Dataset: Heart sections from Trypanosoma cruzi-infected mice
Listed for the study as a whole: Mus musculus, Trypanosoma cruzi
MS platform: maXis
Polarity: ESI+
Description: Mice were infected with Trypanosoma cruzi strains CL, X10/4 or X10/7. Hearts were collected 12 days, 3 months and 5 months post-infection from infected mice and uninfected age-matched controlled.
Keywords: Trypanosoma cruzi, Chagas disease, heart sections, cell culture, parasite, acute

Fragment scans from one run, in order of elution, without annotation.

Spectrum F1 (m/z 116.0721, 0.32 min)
96.862 8
100.112 31
105.005 10
116.072 100

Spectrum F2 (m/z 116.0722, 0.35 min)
74.933 6
98.058 6
100.115 15
116.072 100

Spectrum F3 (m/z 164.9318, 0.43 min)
78.036 10
81.069 9
84.959 10
90.953 10
91.058 8
103.056 17
105.045 21
119.051 11
119.948 5
120.081 100
138.102 15
138.989 7
141.065 9
164.932 28

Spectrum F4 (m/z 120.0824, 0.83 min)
91.054 8
93.073 7
103.054 100
106.050 13
120.080 47

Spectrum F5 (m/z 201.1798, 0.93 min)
84.083 28
85.065 42
90.949 100
97.011 42
108.960 31
121.036 27
123.057 42
125.962 25
128.950 25
132.964 69
133.010 18
144.139 23
150.983 42
154.947 18

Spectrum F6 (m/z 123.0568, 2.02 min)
78.037 11
80.051 96
96.048 22
105.047 2
106.031 3
123.056 100

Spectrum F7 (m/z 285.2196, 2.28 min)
76.018 21
81.071 25
84.084 100
86.098 25
120.084 34
123.121 68
136.066 24
136.114 23
148.119 20
155.064 21
184.076 27
184.136 56
229.180 21
285.221 39

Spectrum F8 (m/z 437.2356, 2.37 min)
84.083 12
86.098 63
91.056 7
98.984 17
102.092 6
104.109 44
110.070 6
120.079 10
125.000 48
184.076 91
227.085 6
301.059 5
377.103 7
437.236 100

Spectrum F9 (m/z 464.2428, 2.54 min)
79.056 5
81.069 3
86.098 57
91.058 4
92.061 3
98.985 18
104.109 22
105.073 4
125.001 57
184.075 100
185.083 8
186.081 4
462.218 10
464.237 17

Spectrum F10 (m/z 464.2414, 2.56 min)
79.056 5
81.069 4
86.098 92
87.101 6
91.057 3
95.087 2
98.985 8
104.109 44
105.074 3
125.001 55
143.015 3
184.074 100
185.078 4
464.241 12

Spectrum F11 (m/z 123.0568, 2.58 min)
80.051 43
96.047 11
106.031 7
123.057 100

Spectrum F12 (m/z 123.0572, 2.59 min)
78.035 9
80.050 55
85.973 2
96.045 14
123.057 100

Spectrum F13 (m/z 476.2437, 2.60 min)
86.098 87
87.103 7
98.983 15
104.109 30
107.041 6
117.058 8
119.088 6
125.001 62
126.007 6
143.018 7
162.103 6
184.076 100
272.007 7
476.246 21

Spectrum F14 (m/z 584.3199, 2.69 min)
86.098 34
91.056 2
93.073 3
104.109 33
125.001 29
131.089 3
184.075 100
185.077 5
185.135 2
210.091 4
226.091 3
256.097 6
312.122 3
340.159 2

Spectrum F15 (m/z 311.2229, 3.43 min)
79.056 100
81.071 60
86.098 73
92.054 46
105.046 53
115.056 35
125.002 78
153.999 31
163.981 28
184.074 90
193.127 40
196.932 46
256.005 67
293.217 40

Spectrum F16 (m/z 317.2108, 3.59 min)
85.102 10
95.052 16
116.968 8
125.003 8
159.119 9
179.180 10
184.075 32
189.171 10
194.116 12
212.067 10
234.047 9
260.031 10
297.270 9
317.212 100

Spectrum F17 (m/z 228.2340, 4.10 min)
83.089 10
84.082 14
85.930 12
91.055 15
97.091 12
109.958 9
113.964 13
116.974 10
120.057 10
166.009 11
177.132 9
184.018 14
210.226 17
228.235 100

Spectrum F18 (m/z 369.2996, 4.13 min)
97.068 17
123.057 8
135.000 12
143.075 10
144.984 8
162.997 9
184.945 10
197.011 9
229.890 12
310.316 8
312.091 10
316.962 8
367.240 8
369.301 100

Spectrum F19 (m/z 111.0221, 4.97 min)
88.007 30
89.003 12
96.010 10
97.012 100
98.009 23
102.957 9
106.017 63
106.073 6
106.095 8

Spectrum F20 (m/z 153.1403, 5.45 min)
96.080 11
109.074 4
110.059 2
110.072 3
111.096 3
112.102 4
123.081 3
124.096 3
125.111 3
153.141 100

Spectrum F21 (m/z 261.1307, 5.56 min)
105.076 15
139.086 4
148.082 14
175.100 16
189.089 14
210.885 11
238.879 11
244.162 11
245.154 12
261.131 100

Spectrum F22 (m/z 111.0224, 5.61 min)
88.007 25
88.994 4
96.985 13
97.013 26
98.008 13
102.958 12
106.016 100
107.898 5

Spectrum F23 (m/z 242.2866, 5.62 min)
84.085 5
91.967 7
96.080 6
111.041 10
113.020 6
129.051 8
133.026 5
145.043 7
173.086 16
174.069 5
187.080 11
201.107 6
225.113 4
242.288 100

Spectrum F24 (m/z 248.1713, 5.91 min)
83.061 6
108.048 9
124.090 100
127.038 5
132.036 8
134.097 4
148.087 11
149.074 6
149.108 7
165.113 11
189.162 4
204.084 5
208.100 7
246.237 5

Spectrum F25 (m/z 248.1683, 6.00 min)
83.060 16
107.060 27
123.093 5
124.087 100
125.095 14
136.967 5
138.980 5
147.071 6
148.086 14
165.113 5
174.077 4
189.110 14
201.060 6
229.106 6

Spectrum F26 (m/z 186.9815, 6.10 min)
84.961 18
103.963 11
104.954 12
107.062 12
116.970 10
117.980 23
118.970 100
119.976 39
120.983 5
131.973 11
141.981 10
150.956 8
169.171 16

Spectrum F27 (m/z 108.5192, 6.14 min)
74.999 13
76.933 8
84.004 100
87.005 11
89.951 6
92.949 10
93.011 37
97.012 40
102.015 10
105.965 11
105.998 7
106.017 16
106.048 5

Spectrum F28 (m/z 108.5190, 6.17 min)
74.999 88
83.920 13
84.005 100
88.008 23
89.956 9
93.009 75
93.045 8
95.952 8
96.013 8
97.011 53
98.013 17
102.015 9
102.953 10
106.016 25

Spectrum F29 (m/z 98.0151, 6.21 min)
74.936 15
75.002 32
78.983 9
84.005 97
89.953 13
90.949 14
93.010 100
95.007 11
96.013 18

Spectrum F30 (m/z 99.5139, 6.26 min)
74.942 36
77.932 21
84.947 18
85.999 24
88.008 47
89.001 21
90.948 28
92.956 31
96.011 68
97.012 100
97.050 10
97.066 10
97.096 36

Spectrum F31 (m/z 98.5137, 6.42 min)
75.001 15
84.005 27
86.008 7
87.006 100
89.953 4
90.950 32
93.011 10
96.011 91

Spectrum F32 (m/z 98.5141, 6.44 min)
74.954 6
84.005 16
87.008 45
88.954 18
89.952 15
90.949 4
92.902 3
96.012 100

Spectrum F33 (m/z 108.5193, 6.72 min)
84.004 7
86.008 9
87.007 85
88.955 13
90.951 11
93.012 8
94.029 8
95.013 14
96.011 100
97.123 8
97.949 9
98.957 7
105.014 11
106.019 17

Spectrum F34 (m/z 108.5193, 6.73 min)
84.006 36
86.008 86
87.007 100
88.957 14
90.953 24
94.015 5
96.013 89
97.013 19
98.952 18
99.950 20
105.016 16
105.041 14
106.966 15

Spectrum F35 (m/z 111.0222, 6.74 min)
87.006 55
88.006 6
89.005 4
90.949 17
93.027 3
94.009 4
96.012 100
97.011 18
98.013 5
99.950 18
105.015 13
106.018 8
107.010 4
108.960 20

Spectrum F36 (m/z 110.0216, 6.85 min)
78.001 9
82.995 3
84.005 8
87.006 86
90.948 14
95.014 9
96.011 100
96.135 3
97.012 5
99.950 13
100.952 3
102.017 3
105.017 24
106.016 11

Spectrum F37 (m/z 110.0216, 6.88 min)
78.001 5
84.006 2
87.006 73
90.950 7
93.009 4
95.013 5
96.011 100
97.011 9
99.949 16
100.946 2
105.016 20
106.017 4

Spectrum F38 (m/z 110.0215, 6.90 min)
84.004 3
87.006 79
87.105 4
88.950 2
90.950 25
96.011 100
99.951 5
105.016 9
106.019 3

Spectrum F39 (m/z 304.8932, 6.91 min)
113.868 26
163.884 38
173.871 27
177.867 34
180.887 84
195.877 26
197.897 23
198.899 77
208.885 34
213.893 45
215.903 100
226.897 87
229.902 39
253.883 42

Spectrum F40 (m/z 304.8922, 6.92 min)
90.949 30
100.945 46
143.883 39
177.863 38
180.890 86
181.896 50
190.872 38
195.878 35
198.899 64
213.887 79
215.903 100
226.894 80
231.898 45
253.881 86

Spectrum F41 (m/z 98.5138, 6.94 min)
79.943 3
84.007 14
85.003 5
86.005 7
87.006 88
87.981 6
89.960 6
90.949 57
95.010 6
96.010 100
97.011 6

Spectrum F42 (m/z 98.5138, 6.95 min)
77.999 5
84.005 14
85.006 9
86.008 7
87.006 100
88.010 5
88.952 12
89.953 8
90.949 40
94.008 5
96.011 79
96.063 7
96.991 5
97.011 12

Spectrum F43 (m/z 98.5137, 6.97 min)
78.000 3
82.945 3
83.087 3
84.004 3
87.005 79
89.942 7
90.948 41
95.013 5
95.874 3
96.010 100

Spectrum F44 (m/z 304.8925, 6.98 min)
111.871 44
113.968 32
163.885 33
180.890 39
187.863 28
189.875 29
191.884 32
195.874 40
198.900 63
199.899 25
213.886 64
215.903 100
226.896 85
276.896 25

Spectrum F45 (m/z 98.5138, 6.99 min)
74.998 5
76.995 4
78.998 4
84.004 12
87.006 100
90.949 63
92.950 4
93.008 9
95.015 10
96.012 93
